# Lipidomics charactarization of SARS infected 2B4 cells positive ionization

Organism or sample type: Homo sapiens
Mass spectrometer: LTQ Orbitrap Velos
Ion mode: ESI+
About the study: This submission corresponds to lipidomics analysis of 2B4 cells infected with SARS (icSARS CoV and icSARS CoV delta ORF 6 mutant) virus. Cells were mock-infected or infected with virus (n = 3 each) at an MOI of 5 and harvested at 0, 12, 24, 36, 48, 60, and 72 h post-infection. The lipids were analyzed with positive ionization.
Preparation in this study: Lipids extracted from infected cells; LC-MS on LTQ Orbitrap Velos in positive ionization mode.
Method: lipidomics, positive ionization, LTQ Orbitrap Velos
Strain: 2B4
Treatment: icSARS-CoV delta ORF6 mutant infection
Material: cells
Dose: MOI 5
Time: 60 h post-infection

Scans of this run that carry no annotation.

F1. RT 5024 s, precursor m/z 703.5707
# m/z	Abund
695.247	5
685.618	20
365.226	18
364.276	17
340.316	5
183.996	100

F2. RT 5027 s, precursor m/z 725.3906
# m/z	Abund
708.445	35
707.451	37
682.444	18
666.507	100
627.590	7
601.547	6
365.328	52
364.248	84
362.286	21
361.223	21
351.278	62
339.929	5
333.383	13

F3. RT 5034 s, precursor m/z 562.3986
# m/z	Abund
554.256	18
545.464	52
544.430	100
526.359	7
518.108	11
489.583	8
485.240	8
426.289	17
404.883	10
377.702	7
372.204	7
340.305	10
318.704	7
149.172	7

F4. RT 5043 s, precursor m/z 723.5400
# m/z	Abund
715.501	5
714.880	5
706.529	33
705.678	11
664.630	12
625.723	10
608.517	8
600.538	4
599.526	100
386.371	4
365.268	7
364.335	7
360.322	6
184.029	4

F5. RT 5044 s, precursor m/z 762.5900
# m/z	Abund
744.632	4
621.559	7
577.659	24
186.054	8
185.071	26
184.025	100

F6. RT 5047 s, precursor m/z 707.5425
# m/z	Abund
690.466	5
689.666	12
595.361	4
592.274	7
581.398	7
185.091	24
184.000	100

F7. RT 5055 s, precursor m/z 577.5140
# m/z	Abund
577.522	100
569.099	3
504.617	2
503.603	7
321.240	9
313.276	3
265.211	36
247.175	9
240.102	3
239.194	21
221.231	3
151.154	3
149.048	3
123.118	2

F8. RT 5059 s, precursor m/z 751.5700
# m/z	Abund
751.570	41
733.687	90
722.032	21
691.496	23
627.663	71
610.605	46
393.348	47
392.482	35
391.459	73
390.287	91
388.357	67
365.239	100
364.297	62
362.212	25

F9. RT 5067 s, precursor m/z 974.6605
# m/z	Abund
958.689	15
957.455	72
851.655	13
843.563	38
812.821	17
708.572	15
703.784	52
677.872	10
655.638	100
654.697	20
650.745	26
633.509	11
627.622	33
605.941	13

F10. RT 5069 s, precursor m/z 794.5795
# m/z	Abund
777.658	14
735.663	73
653.638	75
614.593	18
577.811	10
551.698	15
549.612	43
537.555	9
535.580	10
523.489	100
521.453	34
495.436	25
457.346	14
183.996	71

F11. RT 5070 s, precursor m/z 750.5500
# m/z	Abund
732.552	36
707.519	6
609.563	20
392.305	19
390.254	68
387.284	38
365.278	7
364.268	100
361.316	12
359.328	7
184.020	5

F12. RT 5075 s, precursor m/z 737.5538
# m/z	Abund
720.638	20
719.596	44
702.507	17
663.630	35
613.571	34
608.431	14
601.615	28
519.310	16
475.329	39
420.510	12
412.430	13
319.330	15
301.311	12
263.280	100

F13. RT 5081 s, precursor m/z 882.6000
# m/z	Abund
864.764	17
823.768	17
625.656	20
623.582	31
622.608	100
621.573	29
609.725	22
600.483	46
599.550	99
597.585	23
581.624	30
563.531	16
287.019	32
282.977	42

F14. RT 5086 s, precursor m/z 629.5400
# m/z	Abund
629.549	30
573.660	4
345.234	23
343.270	19
342.266	39
341.281	100
289.219	6
271.241	6
267.259	4

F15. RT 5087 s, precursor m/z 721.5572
# m/z	Abund
704.516	38
703.678	16
679.411	9
665.374	10
661.542	41
616.288	7
606.477	67
597.708	7
596.577	16
595.396	83
580.619	12
469.273	17
185.028	16
184.048	100

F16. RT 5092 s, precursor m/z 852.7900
# m/z	Abund
852.784	14
834.676	5
794.708	8
793.721	16
768.653	7
711.777	5
653.692	6
607.654	6
606.721	7
579.554	100
578.587	26
553.535	19
552.552	17
551.549	69

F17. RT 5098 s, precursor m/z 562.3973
# m/z	Abund
545.443	80
544.527	100
535.322	11
532.949	11
501.369	13
445.135	13
348.191	15
326.403	17
319.219	12
312.310	18
303.166	33
289.334	15
280.212	39
279.351	53

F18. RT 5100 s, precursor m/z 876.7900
# m/z	Abund
859.802	13
605.592	5
603.560	41
577.554	100

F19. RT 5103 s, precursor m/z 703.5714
# m/z	Abund
685.600	18
365.286	15
364.306	16
184.004	100

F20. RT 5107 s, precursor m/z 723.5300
# m/z	Abund
723.530	30
706.469	8
705.703	18
681.569	7
664.579	5
663.785	7
625.565	7
599.504	100
597.356	7
577.678	5
365.282	13
364.246	4
184.047	6

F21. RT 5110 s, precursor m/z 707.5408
# m/z	Abund
689.695	6
592.418	12
583.535	10
581.567	5
186.071	6
185.164	17
184.065	100

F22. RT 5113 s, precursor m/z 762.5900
# m/z	Abund
744.674	4
621.668	5
577.553	41
186.001	8
184.980	30
184.007	100

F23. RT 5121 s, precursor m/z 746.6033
# m/z	Abund
703.516	12
605.561	75
184.004	100

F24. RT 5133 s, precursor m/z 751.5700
# m/z	Abund
734.551	15
733.537	92
693.428	15
627.615	29
443.952	11
392.325	25
391.387	45
390.310	71
388.329	46
387.351	14
365.308	79
364.246	100
362.303	15
361.323	13

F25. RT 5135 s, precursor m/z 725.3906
# m/z	Abund
708.527	17
707.663	30
682.600	7
666.526	100
627.525	17
601.697	13
584.432	5
365.279	63
364.271	86
362.315	20
361.403	15
351.290	44
340.049	15
333.352	8

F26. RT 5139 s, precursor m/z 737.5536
# m/z	Abund
720.462	18
719.609	40
664.502	12
663.527	29
650.519	16
639.779	18
633.378	16
625.623	26
613.674	33
601.513	12
591.768	17
475.356	34
465.427	21
263.265	100

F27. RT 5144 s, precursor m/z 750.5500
# m/z	Abund
732.529	39
707.546	6
626.613	5
609.617	19
392.342	21
390.277	55
387.265	53
364.348	100
361.258	12
359.303	7

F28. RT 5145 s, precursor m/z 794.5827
# m/z	Abund
777.609	30
735.606	90
653.648	92
614.698	24
577.690	15
549.534	56
535.597	11
523.540	67
521.516	40
495.489	19
464.220	9
459.343	17
457.246	13
184.015	100

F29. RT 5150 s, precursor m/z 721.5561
# m/z	Abund
704.494	37
703.741	17
661.406	39
606.509	34
597.640	14
596.609	9
595.358	76
581.461	7
580.722	6
469.365	6
461.440	5
352.434	4
185.016	27
184.034	100

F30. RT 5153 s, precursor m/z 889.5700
# m/z	Abund
872.831	23
758.641	38
738.523	13
629.561	100
628.549	34
618.478	17
604.632	17
603.584	13
590.481	24
589.667	22
505.291	19
342.380	13
284.061	27
283.044	66

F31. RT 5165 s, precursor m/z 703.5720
# m/z	Abund
685.667	21
365.248	19
364.259	20
340.322	5
339.251	4
183.996	100

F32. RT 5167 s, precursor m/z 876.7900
# m/z	Abund
859.812	11
605.656	5
603.568	40
577.549	100

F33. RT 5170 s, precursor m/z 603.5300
# m/z	Abund
603.539	100
547.559	4
529.479	13
341.294	20
339.288	6
321.237	12
319.206	8
267.257	5
266.226	4
265.197	68
263.215	7
247.266	15
149.145	4
135.070	4

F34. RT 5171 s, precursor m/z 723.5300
# m/z	Abund
706.562	24
705.689	7
664.534	8
663.486	7
625.560	20
618.407	5
607.421	7
599.606	100
597.364	5
577.572	10
364.279	7

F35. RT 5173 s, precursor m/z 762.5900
# m/z	Abund
621.666	5
577.627	31
573.574	6
186.104	11
185.077	30
184.014	100

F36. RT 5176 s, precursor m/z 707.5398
# m/z	Abund
689.595	5
688.034	6
647.560	5
592.467	7
583.614	5
581.424	8
566.575	8
185.087	18
184.069	100

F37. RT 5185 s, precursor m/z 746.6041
# m/z	Abund
703.577	13
605.556	93
184.023	100

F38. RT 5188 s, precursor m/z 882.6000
# m/z	Abund
865.938	18
822.478	16
795.671	19
626.462	12
625.629	28
623.637	16
622.505	100
621.625	12
601.570	20
600.644	45
599.566	54
580.752	13
286.991	37
283.032	21

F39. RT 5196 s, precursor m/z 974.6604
# m/z	Abund
958.299	35
930.872	14
872.760	25
858.673	20
856.689	23
843.533	100
838.825	23
789.374	25
703.659	22
662.757	17
655.731	19
631.627	30
627.587	12
538.817	21

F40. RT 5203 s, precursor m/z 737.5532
# m/z	Abund
720.502	31
719.684	94
707.909	26
696.431	23
663.518	100
625.590	29
613.701	93
608.527	57
607.544	31
583.716	25
499.531	28
475.418	41
283.326	34
184.082	52

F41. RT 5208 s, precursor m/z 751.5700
# m/z	Abund
733.648	29
709.744	9
627.752	28
610.662	11
609.573	14
393.276	14
392.240	18
391.295	32
390.399	35
388.275	26
387.345	23
365.301	40
364.327	100
361.422	16

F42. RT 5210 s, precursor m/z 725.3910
# m/z	Abund
708.578	18
707.734	25
682.692	4
666.547	100
627.678	8
365.299	40
364.243	54
362.355	20
361.297	10
351.361	26
340.071	14
333.360	9

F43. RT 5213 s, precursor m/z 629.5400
# m/z	Abund
345.267	26
343.291	22
342.282	36
341.274	100
289.234	6
271.325	8
267.220	6
215.184	4

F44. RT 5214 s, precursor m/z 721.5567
# m/z	Abund
704.619	38
679.419	7
661.491	50
606.451	56
597.560	17
596.194	21
595.412	82
469.362	7
461.443	11
441.280	7
379.239	10
337.287	10
185.140	28
184.013	100

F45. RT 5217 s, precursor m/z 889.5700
# m/z	Abund
871.847	18
772.768	28
758.537	79
630.635	15
629.645	100
628.913	25
627.661	30
607.728	18
604.632	13
603.681	13
590.569	35
589.651	24
505.168	35
283.087	43

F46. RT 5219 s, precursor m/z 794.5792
# m/z	Abund
777.359	47
736.631	16
735.569	57
653.542	93
549.488	50
537.522	24
535.549	23
523.537	85
521.501	41
509.493	12
495.456	17
459.331	14
457.253	23
183.981	100

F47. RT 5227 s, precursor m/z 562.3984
# m/z	Abund
545.530	60
544.642	100
526.499	34
516.543	25
485.441	30
450.302	22
436.456	31
326.244	23
311.250	36
297.211	23
282.201	37
280.200	43
153.008	25
135.023	27

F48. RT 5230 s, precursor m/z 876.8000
# m/z	Abund
859.893	16
605.613	5
603.579	46
577.539	100
575.613	5

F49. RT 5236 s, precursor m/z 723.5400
# m/z	Abund
706.744	14
705.574	12
680.617	5
664.645	8
663.576	5
625.669	28
607.515	5
599.626	100
597.414	9
444.379	6
415.109	5
365.207	13
364.404	16
359.331	5

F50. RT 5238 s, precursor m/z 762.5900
# m/z	Abund
744.664	5
719.493	4
577.585	30
378.366	7
186.057	8
184.966	25
184.017	100

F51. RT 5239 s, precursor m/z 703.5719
# m/z	Abund
685.611	15
605.631	4
365.256	10
364.242	17
340.305	5
339.374	5
184.008	100

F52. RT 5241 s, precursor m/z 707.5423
# m/z	Abund
691.602	5
690.587	12
689.516	23
622.596	5
595.418	7
592.349	5
581.471	9
580.372	5
575.421	5
562.443	7
525.513	7
186.094	10
185.084	29
184.084	100

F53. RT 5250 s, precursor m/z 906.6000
# m/z	Abund
889.867	44
888.533	20
847.820	25
821.739	66
664.668	16
646.644	50
635.616	31
633.668	87
632.639	21
607.656	100
606.599	31
605.646	93
604.595	38
579.557	29

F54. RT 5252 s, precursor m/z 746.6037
# m/z	Abund
703.494	10
605.565	74
184.018	100

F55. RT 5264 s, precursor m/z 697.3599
# m/z	Abund
680.840	22
680.196	100
679.087	15
638.411	12
599.685	56
591.478	9
573.603	14
561.370	9
545.587	11
339.943	14
323.328	98
312.289	22
311.287	18
305.352	14

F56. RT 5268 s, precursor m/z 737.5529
# m/z	Abund
720.526	8
719.672	19
663.578	26
625.718	8
609.521	11
601.592	17
591.627	18
475.285	28
401.206	12
301.301	9
265.140	13
263.234	100
185.978	10
184.085	17

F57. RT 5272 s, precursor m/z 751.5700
# m/z	Abund
734.470	22
733.636	68
627.549	73
610.711	29
391.385	47
390.384	100
388.309	21
387.275	28
365.306	76
364.268	72
362.294	20
361.270	21
298.694	22
277.283	27

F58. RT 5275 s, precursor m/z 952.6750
# m/z	Abund
935.851	100
934.871	25
893.812	21
880.629	18
867.760	39
834.562	20
816.685	20
783.385	43
752.816	29
692.596	29
681.614	23
679.174	22
651.539	26
632.991	20

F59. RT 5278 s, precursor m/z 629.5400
# m/z	Abund
345.302	21
343.324	22
342.361	36
341.283	100
271.288	11
267.294	5

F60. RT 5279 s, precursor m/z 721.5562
# m/z	Abund
704.562	12
703.742	23
661.462	32
634.523	6
623.434	10
606.564	60
605.940	11
597.590	19
596.480	6
595.386	100
574.667	6
469.273	8
185.169	28
184.037	88

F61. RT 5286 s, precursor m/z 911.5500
# m/z	Abund
669.695	5
651.574	100
650.671	11
649.636	4
629.651	23
287.161	4
283.047	43

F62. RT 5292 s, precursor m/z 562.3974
# m/z	Abund
553.711	25
544.480	100
505.238	9
424.325	9
391.215	11
380.072	8
341.301	9
279.280	9
273.963	12
256.220	15
238.297	17
212.194	17
193.165	8
162.952	8

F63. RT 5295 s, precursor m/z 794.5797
# m/z	Abund
794.577	44
777.635	23
736.735	12
735.652	53
653.566	89
549.582	46
537.614	13
535.461	15
523.553	100
521.526	46
495.433	13
459.397	22
457.330	15
184.025	71

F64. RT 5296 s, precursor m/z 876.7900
# m/z	Abund
859.869	14
605.511	6
603.578	39
577.546	100

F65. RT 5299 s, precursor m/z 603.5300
# m/z	Abund
603.539	100
585.384	3
529.618	13
341.286	25
339.281	4
321.324	14
319.323	6
267.255	3
266.227	5
265.203	60
263.217	8
247.274	12
163.160	4
135.152	6

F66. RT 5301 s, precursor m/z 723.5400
# m/z	Abund
706.476	16
705.671	20
664.490	15
625.657	17
600.252	6
599.593	100
597.252	7
387.275	4
365.402	8
364.285	16
360.239	8
290.879	6
231.204	5
184.156	4

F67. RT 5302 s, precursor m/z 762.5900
# m/z	Abund
719.411	4
577.546	28
378.356	5
186.036	9
184.958	23
183.998	100

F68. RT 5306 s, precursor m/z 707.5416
# m/z	Abund
690.078	16
688.954	6
671.873	5
609.544	4
595.842	5
592.612	14
579.560	7
566.465	7
540.329	6
467.428	5
241.259	5
185.052	12
184.068	100

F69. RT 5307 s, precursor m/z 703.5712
# m/z	Abund
685.650	18
365.247	15
364.276	21
340.366	5
184.018	100

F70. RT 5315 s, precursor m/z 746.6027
# m/z	Abund
704.498	5
703.591	14
605.553	84
184.016	100

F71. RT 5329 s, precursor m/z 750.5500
# m/z	Abund
732.591	32
707.717	7
626.710	6
609.618	11
392.349	14
390.333	53
387.258	39
365.299	13
364.238	100
361.303	14
359.106	5

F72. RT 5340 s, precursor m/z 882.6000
# m/z	Abund
865.976	38
627.476	14
625.681	19
622.660	100
621.808	21
609.620	13
608.634	13
600.596	25
599.547	59
581.656	25
580.774	18
537.531	11
287.063	43
283.088	15

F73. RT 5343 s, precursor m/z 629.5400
# m/z	Abund
555.571	4
395.394	4
345.266	28
343.367	28
342.268	32
341.269	100
289.278	6
271.236	13
267.286	6
201.161	5

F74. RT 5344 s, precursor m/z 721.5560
# m/z	Abund
710.557	9
704.671	28
703.786	24
675.598	8
661.573	19
609.871	12
606.446	31
597.539	27
596.417	5
595.398	100
575.591	5
469.176	5
184.932	17
184.042	79

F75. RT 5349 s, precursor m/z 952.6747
# m/z	Abund
935.871	100
918.032	32
881.236	16
867.516	88
811.782	16
653.585	29
633.707	43
631.735	16
625.562	25
618.897	18
612.247	17
607.652	35
433.505	14
344.258	13

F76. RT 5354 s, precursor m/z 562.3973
# m/z	Abund
545.746	41
544.641	100
537.471	10
535.142	23
446.513	14
420.438	10
416.313	10
323.336	9
291.286	17
283.225	9
280.325	32
279.298	10
272.245	9
238.302	17

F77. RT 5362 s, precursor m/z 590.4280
# m/z	Abund
581.543	4
573.442	100
531.249	5
530.288	12

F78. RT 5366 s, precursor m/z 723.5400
# m/z	Abund
706.546	11
705.603	17
664.512	8
663.645	7
625.651	15
599.509	100
597.413	7
577.564	5
386.294	8
365.286	20
364.291	24
359.176	6
357.360	5
249.279	12

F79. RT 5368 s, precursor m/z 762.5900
# m/z	Abund
621.505	5
577.544	33
186.010	6
185.014	27
184.007	100

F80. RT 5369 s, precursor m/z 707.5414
# m/z	Abund
689.966	8
592.517	9
583.448	5
581.419	6
566.603	6
185.064	19
184.047	100

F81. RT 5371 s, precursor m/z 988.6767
# m/z	Abund
971.583	13
970.783	12
957.361	23
953.865	16
952.995	15
929.131	13
906.873	22
903.504	34
858.043	13
852.725	14
717.844	23
689.730	100
605.672	33
524.608	14

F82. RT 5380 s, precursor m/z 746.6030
# m/z	Abund
703.539	14
605.581	85
183.993	100

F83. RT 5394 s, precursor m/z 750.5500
# m/z	Abund
732.622	31
707.598	9
652.725	5
626.559	6
609.541	31
496.149	6
392.320	32
391.189	5
390.295	62
387.323	53
365.282	7
364.319	100
361.311	28
184.091	5

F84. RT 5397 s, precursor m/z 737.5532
# m/z	Abund
728.304	9
719.698	40
663.500	8
625.664	8
613.747	18
611.359	16
602.442	9
601.635	16
544.527	10
527.553	10
478.129	11
360.262	9
263.261	100
210.973	9

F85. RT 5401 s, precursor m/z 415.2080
# m/z	Abund
397.383	12
295.126	38
277.145	8
133.041	12
126.979	8
119.029	100

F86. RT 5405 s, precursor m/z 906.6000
# m/z	Abund
889.833	14
821.644	100
794.747	10
770.730	19
761.712	13
646.508	40
635.750	28
607.707	11
606.745	22
605.593	26
577.682	45
464.667	15
308.078	11
287.127	11
